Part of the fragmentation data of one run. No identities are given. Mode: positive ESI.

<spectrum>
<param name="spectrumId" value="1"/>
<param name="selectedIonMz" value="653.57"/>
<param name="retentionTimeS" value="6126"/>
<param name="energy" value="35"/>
<mzs>190.960 201.091 224.988 265.239 280.875 327.123 351.417 370.846 383.354 389.318 401.349 411.308 425.346 443.442 445.176 495.451 509.467 513.258 527.224 548.845 597.419 599.579 604.509 611.452 617.723 621.720 635.013 635.654</mzs>
<intensities>79 70 77 138 60 75 73 136 357 282 336 66 115 381 72 513 252 62 300 93 199 281 64 102 94 73 390 1000</intensities>
</spectrum>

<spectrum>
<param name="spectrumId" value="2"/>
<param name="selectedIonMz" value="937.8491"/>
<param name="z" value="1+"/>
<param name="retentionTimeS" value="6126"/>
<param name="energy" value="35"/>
<mzs>326.910 353.198 613.398 625.633 627.508 643.089 833.610 873.354 890.953 919.622</mzs>
<intensities>338 215 322 1000 235 259 334 181 348 124</intensities>
</spectrum>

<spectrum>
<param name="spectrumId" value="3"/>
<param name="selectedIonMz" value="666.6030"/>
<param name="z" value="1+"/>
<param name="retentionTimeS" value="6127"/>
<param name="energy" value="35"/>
<mzs>259.206 265.203 435.296 445.695 456.889 467.363 473.485 491.750 519.408 522.526 550.560 557.376 562.261 586.669 597.936 606.674 607.803 609.449 610.416 615.491 617.329 630.254 631.186 634.594 635.383 647.999 648.732 649.811</mzs>
<intensities>94 149 136 109 181 142 93 161 104 156 156 120 102 101 102 322 156 226 435 89 360 225 90 141 231 381 1000 336</intensities>
</spectrum>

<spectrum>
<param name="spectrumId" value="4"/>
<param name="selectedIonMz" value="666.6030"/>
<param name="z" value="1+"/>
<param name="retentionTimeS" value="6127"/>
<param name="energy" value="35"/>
<mzs>264.068 390.442 407.362 415.186 461.476 483.279 496.586 525.448 551.086 567.336 580.053 586.575 589.560 590.591 592.574 596.854 599.243 611.432 618.745 621.830 623.527 631.345 639.752 642.701 649.141 649.750 650.815 652.998</mzs>
<intensities>69 83 326 111 114 77 106 102 120 70 155 60 180 144 118 178 153 61 199 189 118 63 128 64 184 1000 80 155</intensities>
</spectrum>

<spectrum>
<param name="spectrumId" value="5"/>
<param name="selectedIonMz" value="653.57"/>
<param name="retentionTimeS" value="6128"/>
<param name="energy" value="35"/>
<mzs>201.249 258.320 265.249 323.345 333.328 371.390 383.293 389.346 401.338 415.382 425.417 431.399 443.392 471.464 495.552 509.518 513.200 526.944 549.905 559.009 579.506 586.514 591.431 599.638 617.381 625.887 635.571 636.402</mzs>
<intensities>62 64 111 92 59 56 289 179 208 56 203 119 133 81 301 173 94 89 52 69 57 63 55 108 133 64 1000 107</intensities>
</spectrum>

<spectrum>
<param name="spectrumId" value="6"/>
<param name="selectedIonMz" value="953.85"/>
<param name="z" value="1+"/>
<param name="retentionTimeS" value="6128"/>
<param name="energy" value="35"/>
<mzs>329.380 353.162 357.281 385.075 402.452 432.166 449.491 471.137 473.237 477.418 501.186 521.966 627.337 654.295 683.392 703.736 744.431 746.396 786.326 814.415 821.508 893.923 936.350 937.809</mzs>
<intensities>55 65 122 55 78 287 283 130 26 170 113 52 36 61 84 37 26 98 110 27 132 47 1000 818</intensities>
</spectrum>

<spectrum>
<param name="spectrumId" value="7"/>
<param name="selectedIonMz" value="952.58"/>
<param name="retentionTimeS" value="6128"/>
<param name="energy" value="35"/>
<mzs>329.006 385.146 400.275 431.074 432.105 463.015 464.983 503.212 627.372 639.572 649.525 667.434 681.368 683.311 697.857 699.733 701.387 706.256 727.387 760.637 782.301 831.291 852.401 903.085 933.639 935.185 935.838 936.915</mzs>
<intensities>36 18 17 67 18 22 34 22 23 39 18 20 33 18 51 32 79 27 27 21 43 66 18 18 55 155 1000 85</intensities>
</spectrum>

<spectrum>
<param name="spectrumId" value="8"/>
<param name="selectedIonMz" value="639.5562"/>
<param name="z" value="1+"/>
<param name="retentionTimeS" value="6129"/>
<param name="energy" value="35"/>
<mzs>201.178 229.013 249.223 285.195 327.395 337.104 369.405 371.362 387.037 388.784 389.397 407.104 430.135 453.212 485.541 553.704 563.456 569.464 571.666 572.542 574.453 582.246 583.534 593.608 604.310 611.650 621.514 622.730</mzs>
<intensities>45 38 47 56 129 40 215 444 93 118 437 107 32 44 87 49 91 60 35 31 30 37 37 73 47 672 1000 98</intensities>
</spectrum>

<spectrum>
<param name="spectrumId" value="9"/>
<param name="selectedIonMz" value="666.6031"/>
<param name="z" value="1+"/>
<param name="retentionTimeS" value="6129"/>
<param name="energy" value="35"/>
<mzs>220.224 301.100 301.993 337.291 371.273 401.127 403.149 404.369 407.190 438.291 456.903 459.542 469.982 513.418 530.369 565.008 578.943 599.628 600.361 606.220 613.881 617.875 621.799 625.770 643.123 643.964 649.539 650.497</mzs>
<intensities>103 85 48 119 73 57 75 121 78 91 98 217 92 48 69 145 44 70 198 147 81 93 131 365 85 140 1000 67</intensities>
</spectrum>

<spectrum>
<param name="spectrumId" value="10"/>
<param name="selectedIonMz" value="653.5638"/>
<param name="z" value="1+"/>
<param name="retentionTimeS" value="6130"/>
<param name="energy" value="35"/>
<mzs>215.068 265.332 299.122 323.370 328.161 371.335 383.421 389.029 401.153 403.383 425.414 429.383 445.457 449.459 480.368 495.561 509.493 513.999 519.552 523.912 527.342 543.554 595.099 597.308 599.739 626.814 635.528 636.818</mzs>
<intensities>147 156 88 72 84 117 546 118 267 78 170 98 160 55 80 341 219 103 50 122 87 52 172 54 232 53 1000 54</intensities>
</spectrum>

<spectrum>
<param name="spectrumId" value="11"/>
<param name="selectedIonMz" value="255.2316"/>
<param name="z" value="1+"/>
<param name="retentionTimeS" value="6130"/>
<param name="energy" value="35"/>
<mzs>126.863 143.031 153.019 157.103 163.154 167.070 171.133 185.041 199.133 219.253 237.220</mzs>
<intensities>12 20 19 34 10 14 74 56 61 201 1000</intensities>
</spectrum>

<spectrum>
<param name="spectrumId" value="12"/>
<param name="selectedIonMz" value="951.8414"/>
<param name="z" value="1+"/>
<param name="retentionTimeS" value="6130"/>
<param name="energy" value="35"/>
<mzs>300.109 432.265 459.434 530.204 638.421 644.771 698.972 702.460 726.175 903.726 933.972 936.284 937.827</mzs>
<intensities>74 60 32 255 82 105 250 107 47 247 56 1000 625</intensities>
</spectrum>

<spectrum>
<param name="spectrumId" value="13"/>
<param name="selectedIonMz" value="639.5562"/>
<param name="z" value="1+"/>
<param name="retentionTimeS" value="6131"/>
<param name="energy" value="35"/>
<mzs>215.191 220.935 229.073 244.961 249.223 327.352 331.246 345.424 361.305 369.380 371.377 373.407 387.304 388.841 389.445 396.978 407.029 411.428 527.584 582.376 583.312 590.129 604.950 608.244 611.556 621.513 622.719 628.744</mzs>
<intensities>43 40 28 37 84 181 26 36 31 126 331 34 46 81 381 59 185 39 38 42 59 36 32 37 839 1000 126 57</intensities>
</spectrum>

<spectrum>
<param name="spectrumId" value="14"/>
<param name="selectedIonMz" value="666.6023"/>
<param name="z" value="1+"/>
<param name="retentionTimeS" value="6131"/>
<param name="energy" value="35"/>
<mzs>202.149 213.012 261.255 289.226 337.332 389.452 415.420 416.801 430.949 456.471 481.390 497.302 499.039 505.298 509.595 551.714 554.386 597.316 604.084 605.590 618.057 621.343 625.281 625.976 631.293 649.139 649.816 650.617</mzs>
<intensities>119 72 465 72 116 100 273 95 71 82 92 97 136 84 94 90 78 83 90 116 113 244 84 92 129 461 1000 257</intensities>
</spectrum>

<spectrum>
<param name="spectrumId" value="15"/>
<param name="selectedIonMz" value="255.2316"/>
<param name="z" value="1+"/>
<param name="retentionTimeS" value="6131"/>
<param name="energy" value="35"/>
<mzs>98.949 109.137 111.107 112.952 126.853 128.999 148.887 153.104 157.036 171.067 181.230 184.915 199.080 219.150 237.257</mzs>
<intensities>23 18 11 15 11 25 23 24 44 93 12 57 90 298 1000</intensities>
</spectrum>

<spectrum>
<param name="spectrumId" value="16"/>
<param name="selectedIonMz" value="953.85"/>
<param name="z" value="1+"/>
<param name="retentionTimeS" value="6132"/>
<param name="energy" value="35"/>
<mzs>430.281 431.111 504.198 507.326 522.188 528.024 529.488 581.899 654.221 661.437 679.243 680.200 687.429 698.476 700.323 726.611 728.472 829.786 832.667 892.414 893.980 910.933 917.990 919.427 935.359 936.385 937.296 938.089</mzs>
<intensities>66 78 105 104 66 142 161 94 168 175 107 72 125 315 94 131 174 120 142 131 85 257 136 89 170 1000 924 234</intensities>
</spectrum>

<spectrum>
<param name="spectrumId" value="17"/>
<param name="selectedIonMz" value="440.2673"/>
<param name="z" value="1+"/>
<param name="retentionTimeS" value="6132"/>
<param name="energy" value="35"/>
<mzs>128.028 156.902 161.860 177.090 186.940 189.047 195.124 230.198 243.245 297.721 339.330 353.326 357.331 364.015 368.928 383.221 384.296 387.140 391.194 395.759 396.989 404.293 405.366 409.492 421.426 422.344 423.257 431.082</mzs>
<intensities>60 99 56 120 93 80 72 125 140 55 100 206 58 66 68 64 116 118 106 54 90 167 122 603 562 1000 253 68</intensities>
</spectrum>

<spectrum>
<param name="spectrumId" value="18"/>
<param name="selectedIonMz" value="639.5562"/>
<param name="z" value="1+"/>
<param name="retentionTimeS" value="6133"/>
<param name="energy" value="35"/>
<mzs>244.977 263.024 277.193 327.397 339.266 369.151 371.301 373.380 387.012 389.412 391.227 394.048 406.467 407.304 409.180 430.090 484.496 501.372 515.201 521.259 539.731 567.605 575.540 576.581 603.086 611.568 621.462 622.315</mzs>
<intensities>27 22 38 148 32 158 372 69 42 452 31 43 48 21 27 114 35 35 22 40 26 42 99 59 31 493 1000 26</intensities>
</spectrum>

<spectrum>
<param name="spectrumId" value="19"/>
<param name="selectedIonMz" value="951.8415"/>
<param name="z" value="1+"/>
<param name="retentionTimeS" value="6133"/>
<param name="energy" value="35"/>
<mzs>312.958 431.160 447.087 449.319 481.203 573.452 582.211 596.639 634.118 683.311 697.470 701.583 729.502 763.639 797.268 863.539 871.754 884.422 905.951 909.475 920.262 933.280 934.168 935.943 951.849</mzs>
<intensities>23 195 35 23 10 19 13 44 11 18 20 86 52 15 17 36 19 20 46 57 12 170 15 1000 89</intensities>
</spectrum>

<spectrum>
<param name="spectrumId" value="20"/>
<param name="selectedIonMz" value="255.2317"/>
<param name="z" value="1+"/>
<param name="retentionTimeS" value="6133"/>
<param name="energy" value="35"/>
<mzs>124.951 129.050 130.010 138.826 143.071 156.849 163.140 171.159 181.093 184.979 198.956 213.037 237.128</mzs>
<intensities>20 15 40 12 12 45 18 91 13 57 61 34 1000</intensities>
</spectrum>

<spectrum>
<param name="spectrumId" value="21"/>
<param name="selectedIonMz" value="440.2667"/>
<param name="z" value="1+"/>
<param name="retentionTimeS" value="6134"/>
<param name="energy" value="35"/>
<mzs>149.181 155.095 159.077 197.196 225.937 239.202 242.729 255.956 259.149 309.117 320.326 329.183 353.424 366.014 373.360 379.362 381.041 386.825 391.035 394.070 395.860 404.302 405.136 408.147 409.239 411.733 422.329 423.317</mzs>
<intensities>63 53 75 44 58 63 88 80 51 63 42 65 230 98 67 48 66 65 209 73 46 86 191 113 110 48 1000 227</intensities>
</spectrum>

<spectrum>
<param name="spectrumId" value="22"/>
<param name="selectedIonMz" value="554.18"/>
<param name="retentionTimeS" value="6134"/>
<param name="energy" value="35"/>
<mzs>178.843 197.125 283.219 287.032 308.351 327.405 344.809 371.022 372.330 388.323 402.922 435.732 439.282 461.115 463.361 477.080 484.486 485.193 504.372 505.287 517.032 517.911 519.538 521.496 523.227 535.487 536.386 537.362</mzs>
<intensities>34 80 35 50 40 35 66 59 68 66 78 66 49 39 80 61 57 28 127 109 34 84 83 58 272 272 336 1000</intensities>
</spectrum>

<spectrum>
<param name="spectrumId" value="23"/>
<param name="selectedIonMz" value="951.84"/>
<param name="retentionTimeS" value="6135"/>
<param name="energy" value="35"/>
<mzs>391.480 424.245 431.082 449.226 491.336 583.347 605.602 639.769 654.754 677.383 697.688 701.367 703.391 717.637 761.353 773.865 818.370 828.183 831.683 892.041 932.983 935.837 936.543</mzs>
<intensities>31 11 97 38 21 25 13 41 17 14 77 112 18 14 22 16 13 16 14 24 26 1000 37</intensities>
</spectrum>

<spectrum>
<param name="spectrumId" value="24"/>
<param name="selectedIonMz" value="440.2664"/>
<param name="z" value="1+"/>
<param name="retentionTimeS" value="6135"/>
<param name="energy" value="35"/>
<mzs>234.032 239.257 239.979 244.865 246.096 256.983 265.214 267.190 281.301 323.056 325.390 327.081 336.113 351.163 353.298 355.109 380.302 384.217 386.944 388.884 390.297 403.688 404.963 409.262 410.488 421.328 422.315 423.343</mzs>
<intensities>42 43 44 40 67 58 44 46 168 42 45 67 40 46 184 46 120 56 39 44 44 50 81 253 79 177 1000 52</intensities>
</spectrum>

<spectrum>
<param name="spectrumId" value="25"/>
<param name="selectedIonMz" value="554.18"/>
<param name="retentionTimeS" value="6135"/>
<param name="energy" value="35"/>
<mzs>222.973 236.959 267.327 268.940 287.147 307.056 315.107 345.268 371.120 374.143 379.686 388.992 412.395 429.789 437.484 462.755 475.838 479.529 485.541 487.782 491.271 505.548 509.481 523.123 526.484 535.363 536.603 537.330</mzs>
<intensities>43 36 46 72 37 39 37 115 220 53 31 39 43 107 31 48 74 31 81 74 112 63 33 182 65 381 406 1000</intensities>
</spectrum>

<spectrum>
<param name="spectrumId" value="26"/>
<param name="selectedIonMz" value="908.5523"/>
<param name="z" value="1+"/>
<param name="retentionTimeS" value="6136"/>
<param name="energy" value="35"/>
<mzs>307.756 309.224 353.076 356.264 373.451 417.230 418.891 489.438 520.471 521.221 523.229 535.544 549.411 608.986 628.637 642.710 682.122 699.102 720.565 740.882 785.026 787.300 819.744 821.100 847.453 873.129 889.728 891.374</mzs>
<intensities>31 73 49 40 36 77 37 54 28 33 41 75 40 47 43 31 43 49 57 119 42 512 41 29 100 44 77 1000</intensities>
</spectrum>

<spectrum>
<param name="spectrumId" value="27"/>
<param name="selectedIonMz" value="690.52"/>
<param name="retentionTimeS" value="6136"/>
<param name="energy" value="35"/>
<mzs>313.195 327.299 350.849 383.183 409.105 419.292 449.169 452.407 502.409 503.725 527.867 529.476 532.427 547.641 549.725 585.653 587.621 590.995 613.350 619.720 629.899 639.117 641.927 646.851 655.068 671.385 672.134 673.407</mzs>
<intensities>508 318 225 178 167 262 247 707 207 186 287 149 271 161 265 155 509 183 224 357 519 271 453 503 137 373 1000 414</intensities>
</spectrum>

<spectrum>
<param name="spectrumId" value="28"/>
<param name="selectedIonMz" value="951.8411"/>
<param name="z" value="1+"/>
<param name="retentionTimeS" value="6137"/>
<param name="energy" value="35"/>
<mzs>348.174 395.257 419.680 431.153 433.079 527.135 573.983 600.326 619.497 641.428 681.409 683.396 697.635 702.003 735.475 741.564 748.487 763.709 805.606 807.726 838.158 933.626 935.903</mzs>
<intensities>14 49 10 165 32 60 16 17 11 15 14 16 19 24 31 16 49 76 17 18 28 29 1000</intensities>
</spectrum>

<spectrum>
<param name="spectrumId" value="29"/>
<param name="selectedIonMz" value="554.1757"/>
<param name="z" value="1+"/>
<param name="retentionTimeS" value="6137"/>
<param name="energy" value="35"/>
<mzs>175.064 193.014 216.010 235.220 242.856 247.084 279.224 287.266 302.365 330.848 345.096 371.016 380.439 402.884 407.339 419.181 465.734 466.412 487.300 509.182 517.620 518.481 519.156 522.425 523.188 535.443 536.447 537.378</mzs>
<intensities>34 32 23 30 51 30 30 67 28 62 60 136 25 55 48 101 36 27 31 90 70 76 23 76 150 172 345 1000</intensities>
</spectrum>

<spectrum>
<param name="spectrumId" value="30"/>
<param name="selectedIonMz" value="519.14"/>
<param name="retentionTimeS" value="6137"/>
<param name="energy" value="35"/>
<mzs>168.955 170.967 197.073 201.118 222.147 234.906 265.141 281.184 298.860 329.311 341.189 361.366 363.212 413.356 415.103 426.108 433.466 455.100 463.281 469.226 471.926 483.557 486.792 487.447 500.311 501.216 502.982 503.600</mzs>
<intensities>20 13 13 15 53 17 20 749 13 27 50 25 75 14 70 18 31 23 14 104 29 38 25 49 40 328 1000 37</intensities>
</spectrum>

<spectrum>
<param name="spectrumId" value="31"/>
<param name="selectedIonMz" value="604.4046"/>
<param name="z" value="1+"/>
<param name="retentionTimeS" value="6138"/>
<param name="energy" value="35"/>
<mzs>184.899 258.949 313.283 327.346 331.275 367.220 392.345 441.433 447.119 455.473 458.879 469.441 472.141 482.730 489.813 490.550 499.773 527.613 537.046 544.626 555.501 558.592 568.435 569.276 573.400 585.779 586.482 587.193</mzs>
<intensities>71 28 96 23 153 34 23 1000 35 31 83 85 25 50 26 33 24 75 24 24 54 30 68 145 83 61 232 588</intensities>
</spectrum>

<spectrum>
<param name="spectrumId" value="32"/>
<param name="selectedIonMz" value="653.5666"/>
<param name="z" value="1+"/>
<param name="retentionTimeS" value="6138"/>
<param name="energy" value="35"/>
<mzs>200.977 215.181 219.273 310.962 370.443 383.249 384.319 389.291 390.430 401.268 402.438 407.042 445.231 450.331 475.215 491.771 527.674 585.177 599.597 605.204 609.675 611.670 619.027 623.510 626.741 635.708 636.786 637.581</mzs>
<intensities>108 62 94 43 46 241 90 102 104 146 124 40 49 54 60 37 40 60 71 66 61 39 99 64 82 119 1000 96</intensities>
</spectrum>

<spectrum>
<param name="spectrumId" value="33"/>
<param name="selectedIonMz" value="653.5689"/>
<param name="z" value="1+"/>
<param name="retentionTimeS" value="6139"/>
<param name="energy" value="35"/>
<mzs>191.109 200.927 202.938 333.069 348.880 350.320 369.242 373.134 383.373 384.473 389.986 401.301 402.354 425.026 431.507 439.472 443.263 465.097 487.478 510.176 529.634 557.193 600.275 605.257 613.166 619.727 623.046 636.868</mzs>
<intensities>55 114 41 54 55 34 145 35 362 326 107 247 81 61 66 73 86 40 48 55 44 33 140 186 66 33 43 1000</intensities>
</spectrum>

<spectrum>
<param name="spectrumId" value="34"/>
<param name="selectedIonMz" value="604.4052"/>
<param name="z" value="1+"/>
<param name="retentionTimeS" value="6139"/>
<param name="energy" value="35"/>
<mzs>225.244 264.926 301.378 303.010 313.231 322.997 331.124 361.123 368.010 394.182 415.490 429.359 441.443 455.856 458.227 459.235 468.942 469.986 536.417 537.453 543.447 555.151 557.451 567.893 569.137 585.666 586.670 587.271</mzs>
<intensities>29 32 51 34 106 34 256 40 56 35 36 31 1000 32 48 84 26 40 54 94 44 121 44 96 380 287 320 132</intensities>
</spectrum>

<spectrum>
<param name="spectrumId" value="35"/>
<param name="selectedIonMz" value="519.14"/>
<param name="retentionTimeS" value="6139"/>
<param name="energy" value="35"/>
<mzs>181.187 194.021 281.104 296.826 306.262 316.300 321.654 332.860 415.196 417.306 433.302 449.354 459.713 470.294 473.400 482.790 487.460 500.602 501.424 503.046</mzs>
<intensities>85 50 1000 86 29 39 119 133 37 227 34 100 82 117 106 136 286 79 141 911</intensities>
</spectrum>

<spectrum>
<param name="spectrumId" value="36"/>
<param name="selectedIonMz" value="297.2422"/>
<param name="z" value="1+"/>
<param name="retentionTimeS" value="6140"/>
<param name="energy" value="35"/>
<mzs>97.013 121.082 128.943 137.071 165.092 166.975 179.203 193.096 211.112 221.195 223.205 228.964 239.073 241.257 243.194 253.180 255.299 261.187 265.724 271.280 279.213</mzs>
<intensities>44 16 13 16 14 10 11 32 140 14 18 19 56 62 38 80 42 64 13 19 1000</intensities>
</spectrum>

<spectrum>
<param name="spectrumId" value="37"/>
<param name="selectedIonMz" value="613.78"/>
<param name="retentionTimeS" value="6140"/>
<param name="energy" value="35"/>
<mzs>244.150 271.090 280.068 281.085 299.358 320.244 338.721 355.019 355.962 357.083 357.993 475.156 477.358 478.945 483.211 493.034 516.202 537.272 542.313 543.222 546.385 564.193 568.869 577.762 582.501 583.102 596.018 596.679</mzs>
<intensities>144 154 116 103 171 106 167 103 276 1000 873 147 290 127 99 130 208 100 148 245 219 310 220 232 293 133 773 116</intensities>
</spectrum>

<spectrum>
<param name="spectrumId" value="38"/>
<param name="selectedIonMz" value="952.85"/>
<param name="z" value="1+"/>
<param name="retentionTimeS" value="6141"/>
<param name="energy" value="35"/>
<mzs>278.822 309.372 329.297 373.344 415.141 417.147 431.180 432.124 456.532 472.096 505.018 551.140 567.343 595.160 622.790 653.091 697.262 698.417 701.593 702.654 775.872 829.391 831.404 891.445 934.324 935.328 936.116 936.992</mzs>
<intensities>52 62 75 50 54 46 290 91 50 83 45 99 57 42 42 139 125 55 134 45 43 87 363 67 54 762 749 1000</intensities>
</spectrum>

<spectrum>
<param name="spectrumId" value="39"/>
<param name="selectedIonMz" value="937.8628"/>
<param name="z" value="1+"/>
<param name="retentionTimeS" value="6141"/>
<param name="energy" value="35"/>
<mzs>417.345 431.043 435.275 526.945 559.242 625.374 643.080 656.628 663.151 683.555 688.365 698.369 710.450 714.686 763.376 795.513 821.400 864.020 905.746 907.116 920.322</mzs>
<intensities>839 633 288 192 142 171 173 554 107 224 1000 309 213 462 342 298 442 850 995 299 437</intensities>
</spectrum>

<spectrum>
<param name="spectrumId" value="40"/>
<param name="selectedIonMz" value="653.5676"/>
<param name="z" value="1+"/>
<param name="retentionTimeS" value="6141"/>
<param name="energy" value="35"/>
<mzs>201.949 219.015 289.341 308.266 333.349 370.286 371.184 383.375 384.266 385.134 401.377 402.010 443.760 444.516 454.518 471.433 509.977 510.667 528.256 539.259 541.667 580.418 600.615 605.351 619.638 635.876 636.714 637.461</mzs>
<intensities>157 203 117 89 98 245 150 293 352 171 356 237 190 185 91 154 134 96 104 107 91 120 161 144 209 273 1000 240</intensities>
</spectrum>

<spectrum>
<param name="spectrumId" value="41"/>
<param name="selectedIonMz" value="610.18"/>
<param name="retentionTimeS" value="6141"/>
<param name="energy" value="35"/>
<mzs>221.255 239.087 251.050 267.106 283.322 284.795 327.270 328.397 331.722 355.156 370.983 411.248 415.148 437.029 463.742 489.033 497.509 524.742 539.220 549.320 561.497 564.552 573.423 576.861 579.490 591.524 592.750 593.662</mzs>
<intensities>87 34 19 112 19 33 80 35 18 1000 117 17 36 38 60 30 14 42 68 18 19 16 20 62 20 418 151 15</intensities>
</spectrum>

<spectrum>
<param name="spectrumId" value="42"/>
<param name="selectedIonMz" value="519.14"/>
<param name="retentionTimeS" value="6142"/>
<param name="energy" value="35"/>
<mzs>197.128 210.903 253.188 257.160 281.064 285.124 286.922 298.894 306.878 321.746 359.211 413.443 414.968 427.222 429.222 431.288 448.424 461.733 463.079 469.313 478.293 482.412 483.292 487.190 488.254 500.464 501.504 502.981</mzs>
<intensities>48 29 50 54 623 48 43 33 39 40 31 62 29 96 32 70 48 43 58 37 29 56 37 78 111 52 111 1000</intensities>
</spectrum>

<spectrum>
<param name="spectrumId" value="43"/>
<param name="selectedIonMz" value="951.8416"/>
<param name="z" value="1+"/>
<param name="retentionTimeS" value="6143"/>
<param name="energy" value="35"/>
<mzs>309.349 401.458 430.054 431.170 477.169 551.597 567.404 699.501 701.481 725.214 759.352 785.015 829.153 831.312 841.708 855.732 863.595 864.281 891.377 894.737 935.694 936.842 937.479</mzs>
<intensities>25 34 25 35 55 46 17 25 17 62 49 104 85 221 12 37 48 49 106 27 477 1000 40</intensities>
</spectrum>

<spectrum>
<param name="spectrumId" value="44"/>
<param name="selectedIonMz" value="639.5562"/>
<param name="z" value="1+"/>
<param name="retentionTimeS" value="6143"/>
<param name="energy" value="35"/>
<mzs>247.239 312.271 331.259 346.189 367.338 369.325 370.917 372.306 373.460 385.166 387.300 388.339 389.289 407.281 408.128 514.455 551.444 563.210 565.248 579.251 584.276 591.332 595.649 611.609 612.378 621.586 622.608 623.592</mzs>
<intensities>60 69 62 133 82 447 253 154 130 62 113 150 633 100 85 104 124 95 155 152 78 130 90 432 353 1000 377 299</intensities>
</spectrum>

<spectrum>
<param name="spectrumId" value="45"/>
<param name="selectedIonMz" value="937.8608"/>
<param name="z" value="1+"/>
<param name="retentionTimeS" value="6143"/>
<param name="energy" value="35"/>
<mzs>373.214 407.269 417.243 419.003 429.920 430.949 527.942 558.728 565.102 607.609 639.391 642.616 669.315 685.621 695.071 737.880 767.692 810.691 832.461 849.503 883.980 918.883 920.256</mzs>
<intensities>457 311 821 371 149 930 166 858 968 239 1000 421 709 329 223 784 329 166 855 723 493 366 841</intensities>
</spectrum>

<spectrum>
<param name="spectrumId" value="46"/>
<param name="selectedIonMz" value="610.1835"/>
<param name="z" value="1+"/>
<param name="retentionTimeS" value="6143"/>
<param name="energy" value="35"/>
<mzs>205.111 221.054 249.236 250.928 267.230 281.206 285.136 327.328 335.314 355.115 365.733 368.975 371.201 415.146 449.419 463.375 464.277 509.438 523.289 547.545 555.562 560.178 573.495 577.122 577.948 591.535 592.626 593.557</mzs>
<intensities>45 43 33 32 114 89 72 35 16 1000 17 23 37 23 18 58 23 18 20 16 26 36 35 22 16 379 180 22</intensities>
</spectrum>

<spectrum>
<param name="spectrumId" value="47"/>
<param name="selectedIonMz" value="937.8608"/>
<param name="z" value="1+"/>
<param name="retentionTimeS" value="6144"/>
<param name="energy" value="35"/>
<mzs>306.210 354.937 417.208 431.067 431.918 472.579 568.317 570.184 605.461 626.791 638.205 649.217 650.304 660.556 671.214 686.040 686.818 694.097 713.633 799.525 847.322 851.272 867.010 872.804 892.738 904.011 907.450 920.834</mzs>
<intensities>107 95 484 1000 162 187 260 102 455 278 68 208 204 66 284 302 132 154 319 178 150 363 119 119 380 95 648 682</intensities>
</spectrum>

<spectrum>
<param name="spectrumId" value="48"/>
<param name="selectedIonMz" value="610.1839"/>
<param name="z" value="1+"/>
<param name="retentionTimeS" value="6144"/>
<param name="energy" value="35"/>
<mzs>207.227 221.076 248.890 251.032 267.133 281.142 284.971 298.735 327.384 328.752 339.187 355.124 371.164 415.164 435.226 463.422 488.938 515.544 521.247 539.195 549.412 560.320 573.791 576.889 579.395 591.484 592.534 593.223</mzs>
<intensities>13 33 13 11 103 43 54 12 49 10 13 1000 48 19 14 15 12 10 12 20 18 14 38 60 13 311 57 24</intensities>
</spectrum>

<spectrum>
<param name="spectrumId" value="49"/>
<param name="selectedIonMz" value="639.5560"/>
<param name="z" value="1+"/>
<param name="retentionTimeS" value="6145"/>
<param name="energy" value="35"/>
<mzs>201.003 202.995 369.306 370.308 371.432 372.208 388.420 389.290 390.090 407.044 407.967 412.223 453.044 486.242 491.333 562.841 570.546 573.471 590.677 591.339 605.180 605.923 609.421 611.633 612.612 621.490 622.513 623.567</mzs>
<intensities>131 115 344 269 473 176 148 471 323 314 172 183 163 111 119 116 188 216 115 409 114 137 247 448 328 362 1000 233</intensities>
</spectrum>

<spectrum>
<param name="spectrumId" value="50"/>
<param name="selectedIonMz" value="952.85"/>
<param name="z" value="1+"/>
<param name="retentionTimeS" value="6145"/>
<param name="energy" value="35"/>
<mzs>327.184 357.198 381.367 415.235 431.328 434.516 446.929 471.312 485.165 504.938 593.303 627.013 653.273 682.780 698.533 700.588 701.489 722.224 726.851 727.853 742.598 829.386 831.306 903.774 906.377 934.046 935.676 936.930</mzs>
<intensities>82 36 45 120 24 65 88 37 28 25 29 84 44 38 51 21 56 38 76 39 24 59 129 27 53 26 857 1000</intensities>
</spectrum>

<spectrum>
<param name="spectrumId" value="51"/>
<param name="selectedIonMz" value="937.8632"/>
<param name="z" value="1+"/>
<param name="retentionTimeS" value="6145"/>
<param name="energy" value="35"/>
<mzs>340.155 387.858 413.263 416.926 431.080 433.083 442.970 486.529 615.462 626.686 671.545 723.542 749.649 771.738 833.480 919.804 920.681</mzs>
<intensities>139 159 89 152 1000 310 87 657 411 640 85 296 143 87 96 106 474</intensities>
</spectrum>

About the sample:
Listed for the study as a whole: food metagenome, blank sample
Acquired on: LTQ-FT (Thermo Fisher Scientific)
Sample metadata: organism: food metagenome; food: Yogurt
Data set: Untargeted metabolome analysis of foods using LC-MS (1)
